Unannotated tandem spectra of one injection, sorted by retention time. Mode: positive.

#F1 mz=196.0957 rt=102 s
<MZ>84.081 91.056 92.055 94.032 94.046 107.051 107.074 117.060 119.048 120.053 121.028 122.033 136.077 137.060</MZ>
<h>6 100 7 3 3 34 4 11 15 5 30 10 8 17</h>

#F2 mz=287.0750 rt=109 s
<MZ>84.081 95.025 97.031 112.052 113.054 119.035 129.100 136.062 137.065 147.113 173.124 195.080 225.118 244.169</MZ>
<h>5 6 4 54 3 4 8 100 15 6 4 4 4 5</h>

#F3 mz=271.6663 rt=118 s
<MZ>84.084 110.073 112.052 129.102 130.084 132.098 136.061 137.046 138.095 141.062 143.120 147.111 153.085 175.117</MZ>
<h>31 19 29 80 15 9 100 9 8 10 10 20 9 10</h>

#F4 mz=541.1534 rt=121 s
<MZ>129.102 136.062 137.062 156.076 173.086 186.095 201.123 211.108 217.106 218.109 237.129 244.164 332.070 333.072</MZ>
<h>5 100 17 9 4 4 5 5 4 6 4 8 21 7</h>

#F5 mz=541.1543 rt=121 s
<MZ>110.070 112.052 136.063 137.067 156.078 185.087 186.090 187.112 201.124 210.096 244.168 251.145 282.154 332.074</MZ>
<h>3 4 100 10 4 3 9 4 3 4 4 3 4 20</h>

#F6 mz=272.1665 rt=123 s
<MZ>84.083 105.035 110.072 112.051 119.035 130.084 135.071 136.063 137.045 158.095 170.059 180.117 190.056 214.038</MZ>
<h>24 6 11 44 21 9 6 100 11 6 12 6 6 6</h>

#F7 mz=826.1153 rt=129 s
<MZ>188.070 189.074 205.095 206.099 622.028 623.028</MZ>
<h>55 6 24 4 100 16</h>

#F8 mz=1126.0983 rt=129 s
<MZ>146.059 188.070 189.072 205.096 206.100 409.192 922.013 923.032</MZ>
<h>5 83 10 100 16 2 16 3</h>

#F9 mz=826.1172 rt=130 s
<MZ>146.060 188.070 189.072 205.096 206.096 622.027 623.035 624.037</MZ>
<h>3 46 7 23 3 100 16 3</h>

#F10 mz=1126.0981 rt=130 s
<MZ>188.070 189.076 205.096 206.100 409.181 922.014</MZ>
<h>60 7 100 10 3 15</h>

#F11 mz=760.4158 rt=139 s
<MZ>147.077 155.086 201.085 242.150 244.122 258.127 373.175 388.249 496.139 501.231 589.323 615.311 758.370 760.416</MZ>
<h>11 10 18 12 14 11 17 16 12 19 12 11 13 100</h>

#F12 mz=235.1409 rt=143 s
<MZ>84.084 93.046 110.071 111.075 120.079 129.105 137.106 156.078 175.120 176.117 178.132 209.132 220.106 223.154</MZ>
<h>15 11 100 9 14 10 12 21 10 10 24 9 15 14</h>

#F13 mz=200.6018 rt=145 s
<MZ>91.056 93.070 94.059 95.062 98.063 103.055 104.059 110.072 112.088 113.967 120.082 121.087 130.105 156.077</MZ>
<h>9 6 6 5 7 62 11 100 5 7 77 5 6 17</h>

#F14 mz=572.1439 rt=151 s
<MZ>81.036 112.053 127.049 129.103 136.061 152.057 153.059 171.112 186.123 187.108 203.103 215.142 216.089 226.118</MZ>
<h>11 8 4 9 13 100 6 4 7 5 5 8 5 9</h>

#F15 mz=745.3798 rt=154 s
<MZ>86.099 102.054 158.093 175.118 245.113 258.108 287.136 329.144 400.214 442.234 488.279 501.230 742.373 745.384</MZ>
<h>2 2 2 9 2 5 3 6 2 2 4 2 2 100</h>

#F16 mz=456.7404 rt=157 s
<MZ>110.072 129.101 130.086 147.077 147.111 166.060 187.107 201.124 220.107 226.117 237.135 244.127 258.143 274.141</MZ>
<h>31 39 26 19 20 31 100 20 27 20 56 30 35 37</h>

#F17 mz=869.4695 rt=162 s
<MZ>245.182 325.185 341.180 358.208 396.221 551.322 568.339 569.341 608.303 626.309 639.379 852.439 867.412 869.468</MZ>
<h>8 16 5 7 3 3 12 6 3 4 5 4 3 100</h>

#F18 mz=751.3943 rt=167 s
<MZ>227.102 245.117 248.160 282.150 288.134 446.257 447.263 473.224 474.229 634.316 748.338 749.325 749.369 751.397</MZ>
<h>13 9 11 11 11 47 15 13 9 8 11 11 10 100</h>

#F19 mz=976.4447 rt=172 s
<MZ>226.117 229.158 343.208 458.228 476.240 481.205 520.246 525.269 570.319 803.339 973.403 973.487 974.479 976.447</MZ>
<h>4 6 9 3 3 3 3 3 5 3 3 4 4 100</h>

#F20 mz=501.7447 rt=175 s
<MZ>157.098 173.125 181.062 187.106 199.070 201.122 215.137 217.080 229.151 245.074 246.080 315.128 344.142 416.261</MZ>
<h>8 8 13 9 9 12 7 67 7 100 10 7 7 14</h>

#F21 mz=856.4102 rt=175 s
<MZ>157.098 187.106 204.090 240.131 327.165 342.132 348.112 381.207 413.162 414.187 426.234 630.357 670.304 856.414</MZ>
<h>12 15 14 23 19 17 12 16 14 13 16 15 18 100</h>

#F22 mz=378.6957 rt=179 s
<MZ>86.098 102.056 110.072 120.083 131.083 136.075 156.077 159.077 173.127 183.111 189.086 201.122 217.081 269.160</MZ>
<h>14 9 26 10 14 16 100 10 46 18 11 35 23 21</h>

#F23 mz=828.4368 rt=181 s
<MZ>212.102 215.139 244.089 341.216 359.189 360.196 400.219 401.220 428.213 470.259 515.242 738.374 739.397 828.440</MZ>
<h>32 22 44 23 100 26 100 35 26 31 41 34 21 57</h>

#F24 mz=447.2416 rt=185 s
<MZ>86.098 129.105 143.119 156.077 173.127 187.143 197.126 201.123 215.138 217.081 219.133 228.132 229.120 233.148</MZ>
<h>67 52 50 50 36 57 38 100 87 46 57 40 72 60</h>

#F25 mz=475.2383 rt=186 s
<MZ>86.098 129.102 147.078 173.129 185.165 187.107 201.124 203.103 213.159 215.138 229.116 243.134 247.128 265.083</MZ>
<h>48 48 47 47 100 40 81 41 39 81 58 86 42 44</h>

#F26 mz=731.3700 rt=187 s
<MZ>136.075 169.097 215.136 229.156 230.112 243.135 274.101 387.185 398.202 399.205 474.273 502.262 516.229 731.367</MZ>
<h>19 18 62 18 100 23 32 21 58 24 19 20 31 29</h>

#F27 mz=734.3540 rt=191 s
<MZ>169.131 197.127 245.075 316.113 357.139 378.199 379.122 397.136 415.146 468.173 486.182 504.191 617.278 734.362</MZ>
<h>38 50 50 40 28 71 48 67 78 49 100 80 38 30</h>

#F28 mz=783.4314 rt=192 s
<MZ>183.148 187.107 211.143 257.121 317.178 337.147 422.240 450.237 467.258 527.318 528.316 563.318 765.430 783.441</MZ>
<h>41 15 32 37 30 19 25 38 22 100 25 15 24 44</h>

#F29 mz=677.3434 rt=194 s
<MZ>169.133 183.150 197.128 201.121 203.102 211.141 215.138 231.096 293.111 310.212 330.168 374.209 578.279 677.349</MZ>
<h>26 34 100 27 27 45 24 81 42 44 27 25 26 56</h>

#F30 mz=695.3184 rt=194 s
<MZ>171.113 175.106 203.102 215.136 242.110 257.124 260.122 345.209 346.211 373.205 374.206 444.271 472.276 695.324</MZ>
<h>28 65 75 26 42 26 97 100 26 95 22 22 62 69</h>

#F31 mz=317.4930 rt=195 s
<MZ>86.098 110.072 120.082 129.103 131.083 156.077 157.133 158.136 181.108 185.128 201.124 209.104 227.110 251.151</MZ>
<h>88 100 10 11 23 46 98 10 15 9 9 21 18 9</h>

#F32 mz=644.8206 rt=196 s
<MZ>197.090 214.118 215.133 229.155 232.141 285.156 316.111 400.179 416.256 429.232 430.156 529.224 602.323 628.297</MZ>
<h>18 100 26 23 40 40 19 25 20 26 19 49 22 28</h>

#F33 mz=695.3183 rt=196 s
<MZ>185.127 187.108 203.102 215.136 229.119 229.153 242.112 243.128 244.132 260.122 345.215 373.205 692.381 693.357</MZ>
<h>40 52 49 49 56 54 61 45 40 100 62 64 53 41</h>

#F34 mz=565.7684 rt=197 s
<MZ>86.098 185.128 187.070 189.122 193.095 214.116 244.092 245.075 279.133 302.100 315.129 428.211 443.295 529.229</MZ>
<h>40 22 35 100 31 36 42 27 67 36 30 25 24 52</h>

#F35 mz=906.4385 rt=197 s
<MZ>201.123 215.134 416.186 545.260 635.292 638.278 656.289 674.300 675.294 706.327 769.377 787.388 904.458 906.447</MZ>
<h>24 22 27 23 31 21 65 36 20 26 25 36 22 100</h>

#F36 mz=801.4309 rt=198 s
<MZ>203.102 286.174 314.171 326.168 344.178 397.207 415.215 468.244 486.257 528.299 581.326 599.337 600.341 801.429</MZ>
<h>35 20 17 16 18 42 57 15 40 54 28 100 25 18</h>

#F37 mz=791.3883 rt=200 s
<MZ>183.149 186.126 211.142 214.118 293.113 311.168 368.144 374.204 424.253 503.248 578.279 579.284 587.312 791.398</MZ>
<h>18 14 30 12 15 15 27 19 10 18 100 28 12 29</h>

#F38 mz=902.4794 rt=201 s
<MZ>215.134 279.168 304.147 314.168 375.184 397.204 415.219 468.233 486.250 528.301 581.332 599.337 600.341 902.478</MZ>
<h>24 36 67 22 39 21 31 19 60 44 39 100 41 37</h>

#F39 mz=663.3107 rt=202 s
<MZ>202.083 280.127 303.128 361.179 368.156 383.226 386.167 404.174 459.215 517.205 628.343 629.343 661.334 663.317</MZ>
<h>14 13 19 14 14 14 20 14 16 28 100 36 19 21</h>

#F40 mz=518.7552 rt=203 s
<MZ>129.102 143.084 155.082 201.123 215.138 229.117 244.128 245.131 245.181 263.139 264.142 272.124 337.158 385.207</MZ>
<h>29 15 16 35 18 21 100 16 17 21 12 52 12 13</h>

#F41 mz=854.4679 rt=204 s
<MZ>229.152 425.178 427.228 527.292 538.261 539.268 555.289 556.290 640.372 651.348 652.352 668.374 669.370 854.471</MZ>
<h>18 12 20 13 32 13 63 21 16 30 13 100 25 27</h>

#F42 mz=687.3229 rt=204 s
<MZ>148.061 261.143 346.160 414.234 471.255 472.242 473.242 500.269 521.734 543.290 557.254 684.392 685.389 687.320</MZ>
<h>30 87 47 45 52 100 49 30 36 29 37 58 27 46</h>

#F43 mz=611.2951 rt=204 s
<MZ>147.076 155.083 186.086 202.081 212.105 215.136 229.153 230.074 244.128 245.134 294.146 368.153 454.264 609.292</MZ>
<h>6 9 8 6 4 10 8 7 100 17 5 5 13 5</h>

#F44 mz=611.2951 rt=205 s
<MZ>147.113 155.082 186.086 202.081 215.139 229.153 230.076 244.128 245.131 270.179 326.172 368.154 399.224 454.267</MZ>
<h>8 9 5 6 32 12 6 100 9 7 5 8 8 8</h>

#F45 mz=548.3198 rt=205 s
<MZ>129.102 173.091 199.180 215.138 227.175 231.096 243.131 244.167 302.135 304.185 325.184 326.172 344.181 415.215</MZ>
<h>26 49 100 73 73 41 37 37 26 33 28 31 30 31</h>

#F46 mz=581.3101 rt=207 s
<MZ>145.096 197.127 215.137 216.138 243.132 244.132 308.162 326.169 379.196 397.207 415.217 510.286 563.282 564.283</MZ>
<h>12 14 100 11 29 13 10 29 16 29 12 11 39 14</h>

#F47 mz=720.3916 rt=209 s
<MZ>101.072 169.097 187.109 229.156 244.128 245.107 279.135 297.150 396.223 483.249 717.374 718.364 718.396 720.390</MZ>
<h>21 27 46 47 34 23 29 39 68 29 37 44 35 100</h>

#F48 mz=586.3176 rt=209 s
<MZ>129.103 171.148 187.106 199.141 201.121 229.153 230.076 230.147 231.099 300.189 315.164 343.159 529.325 586.320</MZ>
<h>20 23 12 13 12 21 100 20 11 34 11 25 14 14</h>

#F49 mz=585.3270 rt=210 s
<MZ>86.098 129.102 187.107 202.083 229.155 230.077 230.147 231.089 242.147 300.190 315.164 343.158 428.285 529.336</MZ>
<h>8 23 9 11 13 100 19 9 11 33 18 40 12 16</h>

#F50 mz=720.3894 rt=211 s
<MZ>187.107 229.151 230.111 285.159 297.149 377.184 391.185 396.225 416.189 588.220 717.419 718.368 718.414 720.387</MZ>
<h>55 56 70 64 39 37 37 46 34 34 98 81 84 100</h>

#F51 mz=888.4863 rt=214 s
<MZ>204.132 215.137 247.108 390.213 391.218 400.220 499.286 500.291 503.292 586.277 647.357 685.367 886.443 888.494</MZ>
<h>3 5 3 15 7 5 5 3 3 3 5 4 4 100</h>

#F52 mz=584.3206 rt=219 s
<MZ>129.103 173.128 183.149 184.151 201.123 211.144 227.175 229.156 286.173 308.194 357.213 479.257 479.758 480.257</MZ>
<h>14 13 100 15 17 70 16 34 23 16 16 79 53 16</h>

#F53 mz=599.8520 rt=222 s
<MZ>120.082 143.119 171.113 185.162 201.123 229.153 243.133 260.122 263.134 345.215 373.204 376.182 441.265 599.857</MZ>
<h>21 13 19 7 13 14 12 7 8 7 9 8 13 100</h>

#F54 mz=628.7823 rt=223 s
<MZ>105.067 147.113 181.061 188.102 199.070 216.097 217.102 245.127 278.153 328.115 345.140 522.274 523.278 628.786</MZ>
<h>24 12 12 12 10 100 15 9 15 9 23 49 15 9</h>

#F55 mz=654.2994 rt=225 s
<MZ>143.117 171.111 187.144 201.123 215.138 229.155 230.076 270.181 359.119 371.229 637.253 650.845 651.348 651.849</MZ>
<h>62 74 19 30 34 51 35 66 20 19 21 64 100 40</h>

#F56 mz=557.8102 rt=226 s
<MZ>86.098 172.115 201.087 215.138 217.135 218.140 228.134 245.130 260.195 272.122 316.165 385.207 486.290 487.294</MZ>
<h>8 13 8 13 100 13 8 31 8 11 8 7 40 11</h>

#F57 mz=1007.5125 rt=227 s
<MZ>86.102 195.091 244.131 263.137 308.186 357.215 471.270 651.310 652.315 864.487 876.419 980.690 1005.524 1007.522</MZ>
<h>7 8 9 16 6 8 7 33 16 6 8 6 16 100</h>

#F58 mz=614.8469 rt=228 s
<MZ>86.097 129.104 177.055 178.058 201.120 215.138 229.119 229.154 244.130 265.155 285.155 286.155 384.225 441.186</MZ>
<h>7 11 100 7 9 9 14 29 19 12 33 7 19 24</h>

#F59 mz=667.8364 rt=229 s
<MZ>155.081 186.088 201.122 203.140 215.138 226.117 229.151 263.137 343.194 357.211 358.212 403.195 404.203 442.254</MZ>
<h>27 8 7 7 16 28 14 7 10 100 32 34 10 10</h>

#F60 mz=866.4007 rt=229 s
<MZ>120.079 159.095 229.153 263.103 285.159 333.192 376.151 433.169 491.256 513.301 534.221 662.338 864.479 866.403</MZ>
<h>7 7 11 6 7 22 12 11 15 10 9 6 12 100</h>

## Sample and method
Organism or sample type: Mus musculus
Acquired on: maXis 4G
Study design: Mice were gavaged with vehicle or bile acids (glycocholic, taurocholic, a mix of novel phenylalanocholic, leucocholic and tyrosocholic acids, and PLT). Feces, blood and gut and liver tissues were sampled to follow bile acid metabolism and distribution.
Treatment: vehicle
Material: jejunum
Extract: methanol-water (7:3)
Project: Bile acids gavage experiment
